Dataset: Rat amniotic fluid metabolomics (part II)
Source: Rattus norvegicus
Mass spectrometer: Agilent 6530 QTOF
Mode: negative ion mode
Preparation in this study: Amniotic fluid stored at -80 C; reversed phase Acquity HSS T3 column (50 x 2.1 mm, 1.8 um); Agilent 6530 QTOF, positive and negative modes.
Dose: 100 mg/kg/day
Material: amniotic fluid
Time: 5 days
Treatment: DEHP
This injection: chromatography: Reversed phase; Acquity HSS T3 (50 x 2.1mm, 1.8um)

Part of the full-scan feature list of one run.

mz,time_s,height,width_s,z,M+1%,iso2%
283.109,1393,4.1e3,3,-,-,-
581.240,1393,1.3e3,4,-,-,-
583.257,1394,1.6e3,4,1,41,-
643.275,1394,1.4e3,3,-,-,-
369.241,1394,1.1e3,14,-,-,-
395.272,1395,1.7e3,4,-,-,-
256.234,1395,1.3e3,4,-,-,-
427.280,1395,1.1e3,3,-,-,-
483.325,1395,9.6e2,24,-,-,-
409.309,1395,2.2e3,3,1,28,-
379.270,1395,1.7e3,5,-,-,-
377.268,1395,1.3e3,4,-,-,-
447.182,1395,1.0e3,3,-,-,-
218.957,1396,1.1e3,6,-,-,-
312.296,1396,1.1e3,4,-,-,-
403.170,1396,9.6e2,11,-,-,-
378.918,1397,1.6e3,7,-,-,-
135.898,1397,1.3e3,38,-,-,-
115.954,1398,1.1e3,13,-,-,-
102.945,1399,2.8e3,7,-,-,-
297.278,1399,2.1e3,7,-,-,-
313.174,1399,1.4e3,6,-,-,-
184.901,1399,1.2e3,18,-,-,-
148.932,1399,1.2e3,9,-,-,-
576.861,1399,9.7e2,40,-,-,-
104.953,1399,9.5e2,30,-,-,-
508.875,1400,1.5e3,47,-,-,-
148.936,1400,1.1e3,10,-,-,-
300.901,1400,9.6e2,35,-,-,-
379.265,1401,1.4e3,3,-,-,-
381.262,1401,1.1e3,11,-,-,-
310.930,1401,2.6e3,49,-,-,-
149.921,1402,9.9e2,4,-,-,-
335.296,1402,2.7e3,3,1,31,-
385.311,1403,2.7e3,3,1,34,-
142.928,1403,1.6e3,84,-,-,-
612.834,1403,1.0e3,38,-,-,-
215.868,1404,1.0e3,10,-,-,-
102.933,1405,3.2e3,6,-,-,-
102.954,1405,2.6e3,6,-,-,-
587.409,1406,1.2e3,3,1,53,-
284.930,1406,9.8e2,16,-,-,-
316.940,1406,9.7e2,4,-,-,-
440.888,1406,1.8e3,47,-,-,-
378.918,1407,1.9e3,52,-,-,-
278.905,1408,1.1e3,5,-,-,-
886.554,1409,1.2e3,32,-,-,-
148.938,1409,9.4e2,5,-,-,-
248.965,1409,2.2e3,54,-,-,-
361.310,1410,2.8e3,3,1,28,-
231.930,1410,1.3e3,37,-,-,-
215.870,1410,9.5e2,7,-,-,-
372.902,1411,1.7e3,34,-,-,-
414.889,1411,1.2e3,38,-,-,-
550.862,1411,1.1e3,27,-,-,-
148.935,1411,1.1e3,5,-,-,-
162.933,1411,1.1e3,20,-,-,-
346.904,1411,9.4e2,5,-,-,-
399.328,1411,1.2e3,3,-,-,-
397.331,1411,1.0e3,3,-,-,-
761.546,1412,2.8e3,3,1,47,16
316.945,1413,1.3e3,14,-,-,-
233.860,1413,9.7e2,13,-,-,-
215.867,1414,9.8e2,3,-,-,-
207.923,1414,1.2e3,20,-,-,-
232.916,1415,1.4e3,25,-,-,-
218.956,1416,1.1e3,23,-,-,-
191.861,1417,1.4e3,41,-,-,-
709.503,1417,1.1e3,4,1,64,44
787.521,1417,1.0e3,4,1,56,-
269.842,1418,9.2e2,6,-,-,-
304.913,1419,2.5e3,68,-,-,-
207.921,1419,1.4e3,8,-,-,-
148.932,1419,1.3e3,9,-,-,-
792.537,1419,1.2e3,6,1,50,-
102.933,1419,3.0e3,4,-,-,-
102.954,1419,2.4e3,4,-,-,-
215.871,1419,1.0e3,6,-,-,-
337.311,1420,2.7e3,3,-,-,-
198.929,1420,1.2e3,8,-,-,-
722.498,1420,3.6e3,4,1,43,-
132.869,1421,3.8e3,128,-,-,-
211.918,1421,1.1e3,21,-,-,-
813.539,1422,2.5e3,5,1,48,-
906.621,1422,1.4e3,3,1,65,-
896.589,1422,1.2e3,4,1,55,59
362.946,1422,1.0e3,6,-,-,-
881.526,1422,9.8e2,5,-,-,-
735.521,1423,3.1e3,4,1,47,43
875.505,1423,1.2e3,4,1,64,-
943.494,1423,9.9e2,4,1,51,-
233.860,1424,1.1e3,12,-,-,-
191.860,1425,1.4e3,4,-,-,-
148.936,1425,1.3e3,5,-,-,-
169.834,1425,9.2e2,21,-,-,-
102.941,1425,3.6e3,4,-,-,-
165.895,1425,1.5e3,40,-,-,-
110.978,1425,9.9e2,6,-,-,-
166.924,1426,1.4e3,83,-,-,-
748.514,1426,4.3e3,6,1,42,17
191.863,1426,1.4e3,11,-,-,-
738.490,1426,9.8e2,4,1,37,45
232.916,1427,1.6e3,19,-,-,-
822.529,1428,1.2e3,4,1,57,-
570.843,1428,9.9e2,37,-,-,-
763.560,1428,3.6e3,4,1,49,-
733.548,1428,1.7e3,5,1,60,-
363.326,1428,1.7e3,4,-,-,-
102.933,1429,3.2e3,4,-,-,-
312.170,1429,1.3e3,8,-,-,-
238.932,1429,9.2e2,15,-,-,-
174.868,1429,1.5e3,63,-,-,-
175.956,1429,9.6e2,8,-,-,-
446.905,1430,1.2e3,46,-,-,-
550.862,1430,1.0e3,20,-,-,-
162.932,1431,1.2e3,23,-,-,-
798.530,1431,4.7e3,4,1,45,14
148.933,1432,1.3e3,9,-,-,-
203.974,1432,1.3e3,4,-,-,-
352.918,1432,1.3e3,42,-,-,-
802.523,1432,1.1e3,3,-,-,-
738.527,1432,1.0e3,5,-,-,-
812.549,1433,2.2e3,3,1,53,19
135.899,1433,1.6e3,42,-,-,-
764.505,1433,1.3e3,6,1,45,43
842.515,1433,1.2e3,6,1,51,-
362.939,1433,9.9e2,5,-,-,-
346.901,1433,9.2e2,17,-,-,-
372.901,1434,1.5e3,9,-,-,-
760.496,1434,1.3e3,5,1,54,-
130.878,1435,1.8e3,48,-,-,-
794.555,1435,1.5e3,4,1,48,-
198.930,1435,1.1e3,12,-,-,-
848.545,1436,1.8e3,7,1,69,-
149.919,1436,1.5e3,22,-,-,-
218.956,1436,1.3e3,4,-,-,-
482.876,1436,1.3e3,46,-,-,-
215.870,1436,1.1e3,13,-,-,-
163.898,1437,4.0e3,61,-,-,-
736.497,1437,3.0e3,4,1,47,-
191.861,1437,1.8e3,10,-,-,-
233.861,1437,1.3e3,8,-,-,-
125.874,1437,1.3e3,33,-,-,-
191.864,1438,1.6e3,3,-,-,-
127.872,1438,1.2e3,9,-,-,-
195.812,1438,1.0e3,20,-,-,-
205.840,1438,4.6e3,43,-,-,-
207.837,1438,3.8e3,47,-,-,-
209.834,1438,1.7e3,22,-,-,-
164.837,1438,1.6e3,48,-,-,-
197.808,1438,1.3e3,21,-,-,-
269.839,1438,1.2e3,21,-,-,-
960.522,1438,9.3e2,4,1,42,-
203.886,1439,2.3e3,41,-,-,-
898.559,1439,1.7e3,3,1,55,-
892.530,1439,1.5e3,5,1,62,-
193.858,1439,1.5e3,33,-,-,-
814.517,1439,1.5e3,5,-,-,-
810.523,1439,9.2e2,5,-,-,-
201.889,1439,3.4e3,46,-,-,-
762.533,1439,1.1e3,6,-,-,-
800.545,1440,4.7e3,7,1,53,13
393.140,1440,1.1e3,3,-,-,-
193.941,1440,9.6e2,12,-,-,-
570.466,1440,4.0e3,3,1,38,41
760.550,1440,1.3e3,4,1,49,-
192.928,1441,4.5e3,42,-,-,-
580.493,1441,2.7e3,3,1,42,-
712.637,1441,1.1e3,11,-,-,-
492.362,1441,2.2e3,10,-,-,-
873.511,1441,1.8e3,5,-,-,-
770.581,1441,1.7e3,2,1,50,-
820.568,1441,1.7e3,4,1,51,-
868.521,1441,1.3e3,7,-,-,-
952.529,1441,9.9e2,5,-,-,-
945.511,1442,4.7e3,5,1,55,21
805.528,1442,4.2e3,5,1,41,44
819.499,1442,1.2e3,4,-,-,-
748.893,1442,1.1e3,4,-,-,-
429.189,1442,1.1e3,9,-,-,-
384.162,1442,9.3e2,12,-,-,-
786.509,1442,1.9e3,4,1,57,-
748.804,1442,1.9e3,5,-,-,-
867.499,1442,1.6e3,5,-,-,-
935.484,1442,1.4e3,5,1,71,53
134.864,1443,3.3e3,6,-,-,-
833.516,1443,3.1e3,5,1,56,29
951.527,1443,1.8e3,6,-,-,-
148.930,1443,1.9e3,10,-,-,-
832.525,1443,1.2e3,4,-,-,-
864.531,1443,1.1e3,4,1,66,52
814.542,1443,9.6e2,4,-,-,-
942.539,1444,1.3e3,5,1,77,-
171.946,1444,1.1e3,5,-,-,-
134.883,1444,3.4e3,5,-,-,-
194.925,1444,2.0e3,38,-,-,-
140.899,1444,1.0e3,12,-,-,-
352.917,1445,1.8e3,18,-,-,-
598.504,1445,1.1e3,4,-,-,-
362.945,1446,3.0e3,37,1,34,-
762.510,1446,2.6e3,6,1,52,30
588.474,1446,2.1e3,4,1,40,52
209.922,1446,1.1e3,6,-,-,-
233.860,1446,9.9e2,10,-,-,-
323.215,1446,9.3e2,15,-,-,-
481.330,1446,4.3e3,6,1,34,44
948.475,1446,2.0e3,5,1,43,-
840.531,1446,1.4e3,5,-,-,-
938.458,1446,9.4e2,4,-,-,-
175.959,1446,9.3e2,7,-,-,-
493.361,1446,9.2e2,10,-,-,-
339.327,1447,4.2e3,4,1,28,-
102.937,1447,3.1e3,10,-,-,-
886.516,1447,2.3e3,5,-,-,-
918.545,1447,1.8e3,5,-,-,-
808.492,1447,1.6e3,5,1,43,-
421.407,1447,1.4e3,7,-,-,-
291.199,1447,1.2e3,12,-,-,-
125.875,1447,1.2e3,5,-,-,-
198.930,1447,1.1e3,15,-,-,-
880.493,1447,2.0e3,5,1,58,-
403.165,1447,1.6e3,23,-,-,-
277.181,1447,1.0e3,16,-,-,-
376.926,1447,9.8e2,37,1,37,-
197.808,1448,1.5e3,10,-,-,-
788.544,1448,1.2e3,4,1,64,-
187.877,1448,1.0e3,5,-,-,-
205.840,1448,3.7e3,10,-,-,-
138.895,1448,3.4e3,61,-,-,-
165.896,1448,1.7e3,22,-,-,-
193.857,1448,1.3e3,11,-,-,-
209.833,1448,1.3e3,10,-,-,-
868.530,1448,1.1e3,5,1,58,-
174.872,1448,9.9e2,7,-,-,-
162.839,1449,4.3e3,17,1,9,42
207.836,1449,3.4e3,18,-,-,-
191.862,1449,1.5e3,10,-,-,-
135.903,1449,9.8e2,10,-,-,-
393.153,1449,9.6e2,6,-,-,-
326.188,1449,2.1e3,13,-,-,-
102.940,1450,2.8e3,9,-,-,-
554.204,1450,1.5e3,4,-,-,-
841.565,1450,1.5e3,4,-,-,-
546.169,1450,1.3e3,6,1,31,43
171.138,1450,2.1e3,43,-,-,-
128.880,1450,2.1e3,13,-,-,-
544.175,1450,1.1e3,5,-,-,-
556.201,1450,9.9e2,5,-,-,-
134.891,1451,4.2e3,3,-,-,-
130.877,1451,1.5e3,16,-,-,-
763.547,1451,1.3e3,2,1,54,-
440.888,1451,1.2e3,15,-,-,-
160.842,1451,4.0e3,18,-,-,-
195.813,1451,1.6e3,16,-,-,-
369.239,1451,1.2e3,39,-,-,-
508.877,1451,1.0e3,10,-,-,-
365.342,1452,4.4e3,4,1,26,-
182.900,1452,2.3e3,62,-,-,-
619.288,1452,1.5e3,27,-,-,-
201.889,1452,3.4e3,31,-,-,-
215.870,1452,1.4e3,17,-,-,-
688.493,1452,1.4e3,5,1,39,-
125.874,1452,1.2e3,17,-,-,-
189.867,1452,9.7e2,4,-,-,-
271.838,1452,9.6e2,6,-,-,-
193.943,1453,1.2e3,26,-,-,-
381.260,1453,1.2e3,20,-,-,-
104.929,1453,9.9e2,8,-,-,-
838.575,1453,9.7e2,3,-,-,-
140.895,1453,9.1e2,7,-,-,-
906.504,1453,3.6e3,7,1,53,-
912.518,1453,3.4e3,7,1,51,20
203.972,1453,2.7e3,36,-,-,-
974.490,1453,2.7e3,8,1,57,-
184.897,1453,1.7e3,41,-,-,-
862.486,1453,1.2e3,6,1,81,-
902.492,1453,1.1e3,6,1,56,-
896.476,1453,9.2e2,6,-,-,-
834.506,1454,2.3e3,6,1,65,-
907.503,1454,1.7e3,4,-,-,-
836.552,1454,1.6e3,4,-,-,-
964.458,1454,1.1e3,3,-,-,-
209.924,1454,1.0e3,5,-,-,-
175.955,1454,9.5e2,15,-,-,-
429.189,1454,1.2e3,21,-,-,-
400.157,1454,1.1e3,21,-,-,-
150.931,1454,9.1e2,13,-,-,-
817.569,1455,3.1e3,4,1,51,-
739.551,1455,2.7e3,4,1,55,45
248.964,1455,2.4e3,47,-,-,-
879.542,1455,1.4e3,5,-,-,-
960.448,1455,1.0e3,4,1,73,-
947.525,1455,1.2e3,4,-,-,-
896.489,1455,9.2e2,6,1,75,-
830.498,1456,3.6e3,4,1,56,-
165.896,1456,1.8e3,18,-,-,-
898.485,1456,1.7e3,5,1,56,-
892.469,1456,1.5e3,5,1,48,-
960.463,1456,1.4e3,6,1,52,-
908.515,1456,1.3e3,7,1,55,-
770.514,1456,1.0e3,5,1,53,-
918.547,1457,4.3e3,5,1,49,19
840.534,1457,3.0e3,4,1,45,42
980.512,1457,2.1e3,7,1,64,28
102.936,1457,3.3e3,4,-,-,-
986.535,1457,1.3e3,5,1,62,-
761.582,1458,2.4e3,5,-,-,-
184.899,1458,1.3e3,11,-,-,-
554.204,1458,1.1e3,4,-,-,-
232.921,1458,9.7e2,6,-,-,-
546.170,1458,9.6e2,3,1,34,-
148.930,1459,2.0e3,11,-,-,-
868.471,1459,1.3e3,5,-,-,-
874.485,1459,1.3e3,5,-,-,-
885.538,1460,2.4e3,6,-,-,-
936.458,1460,1.1e3,3,-,-,-
806.494,1460,3.8e3,4,1,44,16
962.533,1461,3.9e3,5,1,52,23
884.518,1461,2.9e3,5,-,-,-
218.954,1461,2.9e3,23,-,-,-
886.530,1461,2.2e3,5,1,40,-
746.511,1461,2.1e3,4,-,-,-
136.862,1461,1.4e3,6,-,-,-
913.508,1461,1.4e3,5,-,-,-
946.491,1461,1.3e3,5,1,51,48
171.946,1461,1.2e3,21,-,-,-
187.940,1461,9.7e2,5,-,-,-
952.502,1461,1.2e3,7,-,-,-
428.187,1462,3.0e3,23,-,-,-
379.268,1462,2.6e3,35,-,-,-
221.945,1462,1.1e3,8,-,-,-
173.958,1462,5.0e3,37,-,-,-
765.557,1462,2.2e3,4,-,-,-
958.520,1462,1.0e3,7,1,41,-
668.457,1463,4.7e3,4,1,50,22
671.402,1463,1.5e3,3,-,-,-
856.515,1463,1.3e3,4,-,-,-
766.546,1463,1.2e3,3,-,-,-
180.972,1463,1.3e3,45,-,-,-
858.539,1463,1.2e3,6,1,42,-
231.931,1464,3.1e3,24,-,-,-
876.576,1464,3.0e3,6,1,50,22
849.613,1464,1.8e3,5,-,-,-
888.507,1464,1.3e3,7,1,69,-
932.518,1464,4.0e3,5,1,52,21
938.536,1464,3.6e3,5,1,50,19
860.521,1464,2.6e3,5,1,49,43
922.492,1464,1.3e3,3,1,47,68
928.504,1464,1.1e3,5,1,55,49
348.942,1465,1.5e3,14,-,-,-
990.483,1465,1.0e3,5,1,68,-
456.218,1465,1.6e3,22,1,45,-
219.953,1465,1.1e3,32,-,-,-
148.932,1466,2.0e3,15,-,-,-
393.152,1466,1.1e3,8,-,-,-
372.900,1466,9.7e2,6,-,-,-
227.201,1466,2.6e3,49,-,-,-
209.921,1466,1.5e3,11,-,-,-
353.345,1466,1.4e3,4,-,-,-
193.856,1466,1.2e3,10,-,-,-
125.874,1466,1.1e3,11,-,-,-
431.196,1466,9.3e2,13,-,-,-
205.840,1467,3.8e3,10,-,-,-
353.341,1467,1.9e3,3,-,-,-
348.949,1467,1.3e3,6,-,-,-
217.866,1467,9.1e2,24,-,-,-
832.511,1468,4.5e3,4,1,50,15
894.499,1468,2.0e3,3,1,60,-
962.476,1468,1.7e3,4,1,56,-
822.482,1468,1.3e3,4,1,53,54
838.597,1468,1.2e3,4,1,51,-
842.548,1468,3.3e3,4,1,55,53
982.532,1468,2.3e3,4,1,55,20
900.500,1468,1.8e3,5,1,51,24
191.861,1468,1.4e3,11,-,-,-
184.898,1468,1.3e3,11,-,-,-
221.902,1468,1.2e3,31,-,-,-
209.833,1468,1.2e3,11,-,-,-
327.183,1468,1.2e3,11,-,-,-
736.547,1468,9.2e2,5,-,-,-
920.563,1469,4.7e3,5,1,55,22
203.885,1469,2.1e3,31,-,-,-
197.808,1469,1.8e3,9,-,-,-
988.546,1469,1.5e3,6,1,80,-
910.530,1469,1.4e3,5,1,46,-
207.924,1469,2.7e3,33,-,-,-
310.931,1469,2.0e3,24,-,-,-
256.236,1469,2.0e3,11,-,-,-
199.805,1469,9.3e2,9,-,-,-
207.836,1470,3.7e3,11,-,-,-
790.560,1470,2.4e3,6,1,58,-
740.524,1470,4.2e3,5,1,49,14
195.812,1470,1.5e3,9,-,-,-
174.869,1470,1.2e3,10,-,-,-
600.245,1471,2.8e3,4,1,39,75
590.219,1471,2.8e3,4,1,37,90
586.266,1471,2.2e3,4,1,36,72
596.294,1471,2.0e3,4,-,-,-
598.292,1471,9.4e2,4,-,-,-
808.513,1471,9.3e2,6,1,54,-
